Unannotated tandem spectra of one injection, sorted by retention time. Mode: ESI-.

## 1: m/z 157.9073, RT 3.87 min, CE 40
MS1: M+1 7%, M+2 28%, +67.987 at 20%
61.9873; I=22
70.9977; I=10
86.9927; I=19
102.9876; I=33
103.9885; I=2
114.9875; I=19
122.8937; I=2
125.8721; I=8
127.8697; I=3
130.9827; I=100
131.9835; I=7
157.9070; I=16

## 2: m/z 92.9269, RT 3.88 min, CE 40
62.9680; I=8
80.1440; I=8
88.9361; I=7
92.9269; I=100

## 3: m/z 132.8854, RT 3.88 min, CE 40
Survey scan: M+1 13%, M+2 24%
92.0246; I=35
107.0352; I=10
115.9185; I=10
132.8855; I=100

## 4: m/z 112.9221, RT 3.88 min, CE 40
62.9434; I=17
97.9302; I=22
102.9878; I=25
112.9219; I=100

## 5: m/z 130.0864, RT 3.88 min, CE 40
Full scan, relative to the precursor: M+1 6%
59.0126; I=12
89.0673; I=6
98.9963; I=7
102.9874; I=30
130.0860; I=100

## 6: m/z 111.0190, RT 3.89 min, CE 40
58.6297; I=15
111.0187; I=100

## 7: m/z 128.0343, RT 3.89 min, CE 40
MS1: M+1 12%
61.5160; I=14
102.4336; I=15
128.0344; I=100

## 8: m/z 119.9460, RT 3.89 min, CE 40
61.9873; I=100
76.9637; I=11
92.9589; I=55

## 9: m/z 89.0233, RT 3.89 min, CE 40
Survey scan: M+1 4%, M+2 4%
71.0130; I=2
87.0077; I=2
89.0233; I=100

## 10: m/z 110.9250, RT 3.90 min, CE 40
73.7282; I=15
107.8651; I=14
110.9250; I=100

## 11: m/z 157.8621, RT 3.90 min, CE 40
61.9873; I=23
70.9979; I=10
86.9928; I=19
100.9326; I=2
102.9877; I=34
114.9876; I=18
122.8935; I=2
125.8720; I=8
127.8692; I=3
130.9827; I=100
131.9838; I=7
157.8627; I=11

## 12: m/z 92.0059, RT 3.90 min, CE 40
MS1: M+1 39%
63.5915; I=100

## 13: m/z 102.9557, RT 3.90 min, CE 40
89.2241; I=100

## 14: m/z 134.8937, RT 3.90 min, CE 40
92.0242; I=36
99.9243; I=6
118.0688; I=3
134.8930; I=100

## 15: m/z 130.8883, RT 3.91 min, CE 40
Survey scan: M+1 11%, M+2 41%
59.0122; I=2
102.9874; I=9
130.8882; I=100

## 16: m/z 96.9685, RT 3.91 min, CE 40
78.9580; I=100
79.9562; I=9

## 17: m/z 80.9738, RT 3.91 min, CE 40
59.1185; I=100

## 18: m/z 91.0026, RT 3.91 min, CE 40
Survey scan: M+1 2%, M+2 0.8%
90.9320; I=100

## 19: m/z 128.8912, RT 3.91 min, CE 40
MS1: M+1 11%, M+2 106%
52.7757; I=2
102.9875; I=7
128.8912; I=100

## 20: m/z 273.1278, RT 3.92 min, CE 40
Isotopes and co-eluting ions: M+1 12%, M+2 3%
70.9979; I=4
86.9931; I=10
102.9878; I=12
114.9873; I=17
130.9827; I=74
131.9850; I=6
132.9803; I=5
157.9068; I=7
158.9079; I=5
158.9778; I=100
159.9044; I=8
159.9795; I=13
160.9761; I=11
273.1263; I=28

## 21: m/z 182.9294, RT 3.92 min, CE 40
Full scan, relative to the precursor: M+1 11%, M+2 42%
61.9872; I=100
94.9155; I=2
146.9693; I=7
182.9292; I=53

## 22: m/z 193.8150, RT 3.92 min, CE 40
158.8460; I=10
160.8413; I=100
160.8673; I=2
193.8151; I=4

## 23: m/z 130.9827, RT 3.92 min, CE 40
102.9874; I=100
115.9198; I=37

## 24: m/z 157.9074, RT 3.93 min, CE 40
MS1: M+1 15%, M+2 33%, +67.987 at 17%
61.9873; I=23
70.9978; I=11
86.9927; I=19
97.0651; I=6
102.9877; I=31
114.9877; I=19
115.0751; I=2
125.8725; I=7
127.8691; I=3
130.9827; I=100
131.9839; I=6
141.8670; I=2
157.9073; I=18

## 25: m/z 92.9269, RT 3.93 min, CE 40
89.9480; I=6
92.9270; I=100

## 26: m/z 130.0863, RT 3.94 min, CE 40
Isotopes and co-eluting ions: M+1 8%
85.0647; I=8
102.9882; I=36
130.0866; I=100

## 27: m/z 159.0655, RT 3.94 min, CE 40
61.9872; I=7
70.9977; I=10
86.9927; I=19
97.0648; I=12
102.9876; I=32
103.9883; I=4
114.9875; I=18
115.0752; I=4
127.8686; I=4
130.9826; I=100
131.9837; I=14
132.9803; I=9
141.8671; I=3
159.0653; I=7

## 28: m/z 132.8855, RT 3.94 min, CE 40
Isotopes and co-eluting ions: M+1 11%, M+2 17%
92.0245; I=36
107.0349; I=6
115.9194; I=6
132.8860; I=100

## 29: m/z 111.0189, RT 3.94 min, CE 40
60.0504; I=16
65.8675; I=14
111.0185; I=100

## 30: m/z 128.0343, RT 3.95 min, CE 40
127.8707; I=46
128.0343; I=100

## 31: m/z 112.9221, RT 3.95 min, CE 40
63.2899; I=12
68.2239; I=14
97.9305; I=14
102.9869; I=24
112.9221; I=100

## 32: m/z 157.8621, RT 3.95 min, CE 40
61.9873; I=24
70.9978; I=11
86.9927; I=19
95.0491; I=3
97.0648; I=14
100.9323; I=2
102.9877; I=32
114.9878; I=17
115.0748; I=4
125.8723; I=7
127.8690; I=4
130.9827; I=100
131.9836; I=7
157.8626; I=10

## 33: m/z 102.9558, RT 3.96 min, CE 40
54.6781; I=66
81.1098; I=58
92.9584; I=100

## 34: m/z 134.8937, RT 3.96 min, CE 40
92.0242; I=34
99.9252; I=4
116.0681; I=3
134.8940; I=100

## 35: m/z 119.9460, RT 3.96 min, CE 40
61.9872; I=100
67.7240; I=9
67.9558; I=9
92.9590; I=64
104.4244; I=11

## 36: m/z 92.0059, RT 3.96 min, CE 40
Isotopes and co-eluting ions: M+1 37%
55.4510; I=76
80.0442; I=86
80.0570; I=100

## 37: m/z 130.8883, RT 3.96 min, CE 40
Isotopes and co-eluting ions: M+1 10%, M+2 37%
102.9881; I=10
130.8883; I=100

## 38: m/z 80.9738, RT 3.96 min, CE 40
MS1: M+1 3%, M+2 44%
59.6125; I=100

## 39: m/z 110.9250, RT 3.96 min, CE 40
68.9941; I=15
110.9255; I=100

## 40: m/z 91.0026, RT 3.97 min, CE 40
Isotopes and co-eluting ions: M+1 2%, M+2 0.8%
62.3111; I=85
64.1296; I=86
67.2125; I=94
73.1009; I=100

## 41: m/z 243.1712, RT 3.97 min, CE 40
61.9871; I=4
110.9250; I=6
128.8588; I=4
128.8911; I=100
128.9137; I=4
129.8917; I=11
130.0863; I=23
130.8884; I=76
130.9106; I=4
138.9194; I=8
140.9167; I=6
162.8396; I=4
199.1821; I=12
243.1715; I=54

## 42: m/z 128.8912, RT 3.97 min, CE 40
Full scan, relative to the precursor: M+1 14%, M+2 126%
61.9875; I=3
102.9876; I=8
128.8913; I=100

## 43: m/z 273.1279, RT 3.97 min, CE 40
86.9930; I=7
102.9876; I=8
114.9881; I=23
116.9855; I=4
130.9827; I=63
131.0040; I=4
131.9852; I=7
132.9807; I=6
157.9078; I=8
158.9778; I=100
159.9049; I=9
159.9788; I=14
160.9773; I=9
273.1302; I=6

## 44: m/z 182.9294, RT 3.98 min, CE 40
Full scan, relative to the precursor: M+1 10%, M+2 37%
61.9873; I=100
146.9697; I=3
148.9661; I=3
182.9293; I=49

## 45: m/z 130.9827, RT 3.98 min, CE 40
102.9874; I=100
113.8755; I=22

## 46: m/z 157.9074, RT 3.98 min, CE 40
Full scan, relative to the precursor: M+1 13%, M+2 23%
61.9873; I=25
70.9979; I=11
86.9928; I=20
97.0646; I=6
102.9877; I=32
114.9877; I=17
122.8934; I=3
125.8723; I=8
127.8690; I=3
130.9827; I=100
131.9839; I=7
157.9072; I=19

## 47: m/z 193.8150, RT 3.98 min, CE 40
74.0236; I=3
158.8457; I=9
160.8413; I=100
193.8148; I=4

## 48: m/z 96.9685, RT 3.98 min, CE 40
78.9580; I=100
79.9560; I=12
80.0699; I=4

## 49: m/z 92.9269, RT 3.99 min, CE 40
92.9269; I=100

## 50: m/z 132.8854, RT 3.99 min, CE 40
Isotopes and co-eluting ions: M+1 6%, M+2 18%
92.0245; I=40
107.0358; I=7
115.9183; I=8
132.8855; I=100

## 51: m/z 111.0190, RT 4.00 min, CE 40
65.9711; I=14
78.5686; I=14
80.3962; I=13
111.0196; I=100

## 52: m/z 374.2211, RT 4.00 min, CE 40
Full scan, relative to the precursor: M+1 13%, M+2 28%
70.9336; I=42
132.0967; I=41
218.1918; I=62
280.1422; I=43
306.8338; I=42
328.6590; I=41
374.2213; I=100

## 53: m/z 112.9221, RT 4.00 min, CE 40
74.7514; I=14
77.3764; I=16
97.9292; I=16
102.9871; I=21
112.9215; I=100

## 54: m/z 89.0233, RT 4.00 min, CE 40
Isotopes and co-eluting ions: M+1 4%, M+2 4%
71.0129; I=2
87.0077; I=2
89.0233; I=100

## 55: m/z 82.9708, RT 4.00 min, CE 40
51.3891; I=93
54.6162; I=100
67.0051; I=88
77.5411; I=100

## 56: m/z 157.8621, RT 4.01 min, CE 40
61.9872; I=22
70.9978; I=10
86.9927; I=18
97.0648; I=3
102.9875; I=31
103.9889; I=2
114.9876; I=18
125.8723; I=6
127.8693; I=2
130.9826; I=100
131.9838; I=6
157.8622; I=10

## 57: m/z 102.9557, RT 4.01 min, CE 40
68.9813; I=83
74.9928; I=100
77.5755; I=90
80.0547; I=92
85.1917; I=80

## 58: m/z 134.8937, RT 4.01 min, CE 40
60.9748; I=3
65.0135; I=4
92.0245; I=35
99.9237; I=7
134.8930; I=100

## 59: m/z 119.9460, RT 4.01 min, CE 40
61.9873; I=100
72.9560; I=9
76.9643; I=12
92.9588; I=55
93.9591; I=10

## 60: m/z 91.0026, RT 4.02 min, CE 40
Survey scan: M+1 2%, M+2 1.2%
80.0688; I=100

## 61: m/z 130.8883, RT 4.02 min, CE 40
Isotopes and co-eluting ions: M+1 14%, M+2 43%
102.9874; I=7
115.9199; I=2
130.8882; I=100

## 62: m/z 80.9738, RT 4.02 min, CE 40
60.3527; I=100

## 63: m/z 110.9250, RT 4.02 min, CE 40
53.0866; I=16
62.9891; I=15
100.4963; I=15
110.9248; I=100

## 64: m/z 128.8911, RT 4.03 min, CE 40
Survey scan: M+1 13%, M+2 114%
102.9874; I=5
128.8912; I=100

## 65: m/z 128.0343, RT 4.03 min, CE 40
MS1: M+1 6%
59.0787; I=13
110.2486; I=12
128.0345; I=100

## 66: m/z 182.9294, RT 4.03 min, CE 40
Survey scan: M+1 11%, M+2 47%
61.9873; I=100
146.9689; I=5
182.9292; I=47

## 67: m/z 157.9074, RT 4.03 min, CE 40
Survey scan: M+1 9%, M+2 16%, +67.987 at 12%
61.9873; I=25
70.9978; I=9
86.9927; I=19
102.9877; I=32
103.9887; I=2
114.9877; I=19
115.9199; I=2
122.8940; I=2
125.8723; I=8
127.8686; I=3
130.9827; I=100
131.9836; I=6
141.8676; I=3
157.9073; I=22

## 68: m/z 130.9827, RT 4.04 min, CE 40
80.0516; I=27
86.9923; I=28
102.9875; I=100
115.9195; I=38

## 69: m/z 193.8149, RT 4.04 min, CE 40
158.8458; I=9
160.8413; I=100
193.8154; I=4

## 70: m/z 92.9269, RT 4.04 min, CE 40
92.9270; I=100

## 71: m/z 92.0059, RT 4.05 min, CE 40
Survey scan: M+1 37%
51.8671; I=100

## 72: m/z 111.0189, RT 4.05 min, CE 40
72.2986; I=17
80.1474; I=14
111.0193; I=100

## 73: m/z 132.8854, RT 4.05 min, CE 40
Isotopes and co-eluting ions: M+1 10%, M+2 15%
92.0237; I=23
115.9188; I=7
132.8857; I=100

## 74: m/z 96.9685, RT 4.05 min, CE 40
78.9580; I=100
79.9560; I=13

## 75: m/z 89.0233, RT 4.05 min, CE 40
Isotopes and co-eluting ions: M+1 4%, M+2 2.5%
71.0124; I=2
87.0077; I=2
89.0233; I=100

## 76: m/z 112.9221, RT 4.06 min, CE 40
90.9075; I=14
97.9311; I=21
102.9873; I=30
112.9225; I=100

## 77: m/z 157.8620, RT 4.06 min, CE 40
61.9873; I=23
70.9977; I=10
86.9927; I=20
100.9323; I=2
102.9877; I=31
103.9886; I=3
114.9877; I=18
115.9188; I=2
125.8722; I=7
127.8693; I=2
130.9827; I=100
131.9841; I=7
157.8622; I=11

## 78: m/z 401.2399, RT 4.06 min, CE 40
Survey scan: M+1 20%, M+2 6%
61.9872; I=100
120.9794; I=4
225.8979; I=5
303.1069; I=9

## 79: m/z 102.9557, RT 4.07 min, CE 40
51.3711; I=88
55.5123; I=94
60.3314; I=88
68.2051; I=100
91.2045; I=80

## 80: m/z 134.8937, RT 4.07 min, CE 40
92.0245; I=30
99.9248; I=5
134.8942; I=100

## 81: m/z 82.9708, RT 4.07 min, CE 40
52.0364; I=90
55.0859; I=97
57.9085; I=77
62.0427; I=100
63.8861; I=90
67.0093; I=94
79.9394; I=100
80.0520; I=96

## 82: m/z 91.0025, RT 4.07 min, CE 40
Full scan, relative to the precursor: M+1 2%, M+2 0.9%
52.4070; I=97
58.7946; I=100

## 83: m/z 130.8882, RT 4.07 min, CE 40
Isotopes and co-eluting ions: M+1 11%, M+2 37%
102.9877; I=7
103.9888; I=2
115.9200; I=2
130.8882; I=100

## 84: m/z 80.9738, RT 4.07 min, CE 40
56.0241; I=100
60.9287; I=68
64.0269; I=80

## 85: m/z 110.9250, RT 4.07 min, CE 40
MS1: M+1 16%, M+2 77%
63.5751; I=11
65.8770; I=13
94.5256; I=15
110.9248; I=100

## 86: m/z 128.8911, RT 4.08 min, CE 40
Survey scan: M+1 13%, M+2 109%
65.7030; I=2
88.8172; I=2
102.9871; I=5
128.8911; I=100

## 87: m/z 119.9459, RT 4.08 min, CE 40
61.9872; I=100
71.8137; I=9
92.9585; I=82
111.3870; I=9

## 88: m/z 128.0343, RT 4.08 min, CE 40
54.4781; I=12
128.0344; I=100

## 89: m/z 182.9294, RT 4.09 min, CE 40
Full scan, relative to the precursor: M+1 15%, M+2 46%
61.9873; I=100
146.9686; I=4
182.9294; I=50

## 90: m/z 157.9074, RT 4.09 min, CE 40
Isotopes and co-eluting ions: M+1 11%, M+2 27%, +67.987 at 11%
61.9873; I=25
70.9978; I=10
86.9928; I=20
100.9323; I=2
102.9877; I=32
103.9884; I=2
114.9876; I=18
115.9191; I=3
122.8926; I=2
125.8726; I=6
127.8694; I=2
130.9827; I=100
131.9833; I=7
157.9075; I=18

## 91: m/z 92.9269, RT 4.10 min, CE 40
66.1857; I=6
92.9269; I=100

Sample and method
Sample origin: Homo sapiens
Acquired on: Thermo Q Exactive HF-X Orbitrap
Preparation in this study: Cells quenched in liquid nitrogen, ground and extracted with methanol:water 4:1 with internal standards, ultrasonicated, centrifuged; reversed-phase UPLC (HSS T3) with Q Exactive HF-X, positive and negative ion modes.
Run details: strain: SNU-668 Erastin-resistant; material: gastric cancer cells; genotype: ESRP1 knockdown (shRNA); method: negative ion mode; chromatography: Reversed phase; ACQUITY UPLC HSS T3 (100 x 2.1 mm, 1.8 µm)
Study: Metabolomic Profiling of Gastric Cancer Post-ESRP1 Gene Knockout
